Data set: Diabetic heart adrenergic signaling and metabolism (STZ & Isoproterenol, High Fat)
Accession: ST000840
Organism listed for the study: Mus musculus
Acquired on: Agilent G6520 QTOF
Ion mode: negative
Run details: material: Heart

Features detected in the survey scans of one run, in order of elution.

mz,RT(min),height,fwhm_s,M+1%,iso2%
313.907,23.48,1.0e3,16,-,-
255.231,23.48,9.0e2,6,-,-
503.281,23.48,5.7e2,10,-,-
176.927,23.50,1.0e3,8,-,-
441.872,23.50,8.0e2,17,-,-
578.815,23.50,7.6e2,43,-,-
209.935,23.53,8.0e2,52,-,-
120.038,23.53,6.6e2,25,-,-
316.886,23.55,6.8e2,15,-,-
330.921,23.57,1.3e3,16,-,-
290.906,23.57,9.8e2,30,-,-
197.038,23.57,8.7e2,17,-,-
939.001,23.57,8.5e2,33,-,-
270.896,23.57,7.2e2,11,-,-
289.914,23.61,1.0e3,7,-,-
290.903,23.61,9.3e2,21,-,-
254.962,23.61,6.6e2,7,-,-
535.809,23.61,6.1e2,49,-,-
514.947,23.61,6.1e2,38,-,-
317.889,23.61,6.1e2,13,-,-
294.891,23.63,1.3e3,119,-,-
428.838,23.63,7.0e2,21,-,-
469.976,23.63,5.8e2,8,-,-
191.022,23.65,1.0e3,12,-,-
195.907,23.65,8.4e2,23,-,-
536.803,23.65,6.6e2,7,-,-
264.007,23.65,5.7e2,16,-,-
116.073,23.68,5.8e2,26,-,-
331.918,23.68,5.6e2,15,-,-
441.875,23.68,5.6e2,10,-,-
176.048,23.70,1.2e3,10,-,-
177.040,23.70,6.8e2,14,-,-
132.934,23.70,5.9e2,14,-,-
313.911,23.73,8.2e2,19,-,-
158.924,23.73,5.6e2,8,-,-
372.969,23.75,8.0e2,63,-,-
398.864,23.76,1.1e3,71,-,-
412.826,23.80,9.3e2,50,-,-
518.844,23.80,7.2e2,7,-,-
691.976,23.80,6.0e2,30,-,-
247.048,23.81,8.4e2,14,-,-
176.926,23.81,8.4e2,14,-,-
439.877,23.81,7.9e2,43,-,-
366.992,23.86,1.2e3,11,-,-
711.939,23.86,7.7e2,47,-,-
174.062,23.86,7.3e2,10,-,-
276.932,23.88,9.1e2,35,-,-
343.997,23.88,6.3e2,40,-,-
254.905,23.88,6.0e2,11,-,-
314.904,23.91,1.2e3,15,-,-
209.934,23.91,7.8e2,41,-,-
270.894,23.91,6.1e2,11,-,-
489.283,23.95,7.2e2,14,-,-
290.908,23.95,6.7e2,14,-,-
441.873,23.95,5.6e2,24,-,-
254.956,23.96,6.1e2,16,-,-
120.040,23.98,5.9e2,10,-,-
275.105,24.00,6.6e2,28,-,-
176.979,24.00,6.2e2,12,-,-
500.839,24.01,7.9e2,97,32,-
1010.006,24.06,7.8e2,47,-,-
197.957,24.08,8.3e2,49,-,-
235.924,24.08,6.8e2,64,-,-
283.265,24.10,9.1e2,16,-,-
518.850,24.10,8.5e2,31,-,-
98.952,24.13,7.1e2,17,-,-
473.847,24.13,6.0e2,23,-,-
358.882,24.16,7.0e2,92,-,-
268.900,24.18,8.2e2,8,-,-
476.838,24.18,6.7e2,78,-,-
463.273,24.18,5.9e2,9,-,-
379.911,24.18,5.7e2,20,-,-
380.904,24.20,1.2e3,60,-,-
134.973,24.20,7.1e2,24,-,-
146.029,24.20,6.1e2,104,-,-
176.926,24.21,9.5e2,10,-,-
289.910,24.21,9.3e2,44,-,-
426.018,24.21,5.7e2,14,-,-
1015.993,24.25,6.0e2,186,-,-
1040.036,24.26,9.1e2,290,-,-
216.918,24.26,6.4e2,34,-,-
191.017,24.26,5.7e2,8,-,-
188.939,24.29,7.5e2,19,-,-
173.076,24.31,6.7e2,28,-,-
230.917,24.34,1.2e3,127,-,-
983.992,24.34,8.3e2,6,-,-
176.980,24.36,5.9e2,10,-,-
439.873,24.39,7.5e2,21,-,-
316.887,24.41,9.5e2,18,-,-
290.902,24.43,8.7e2,8,-,-
372.974,24.43,7.1e2,7,-,-
487.283,24.44,9.0e2,58,-,-
275.218,24.44,6.8e2,33,-,-
174.060,24.46,8.1e2,28,-,-
215.916,24.46,6.2e2,18,-,-
195.910,24.48,6.5e2,24,-,-
247.044,24.48,5.7e2,5,-,-
379.913,24.49,6.2e2,35,-,-
430.836,24.49,6.0e2,26,-,-
233.044,24.51,1.0e3,4,-,-
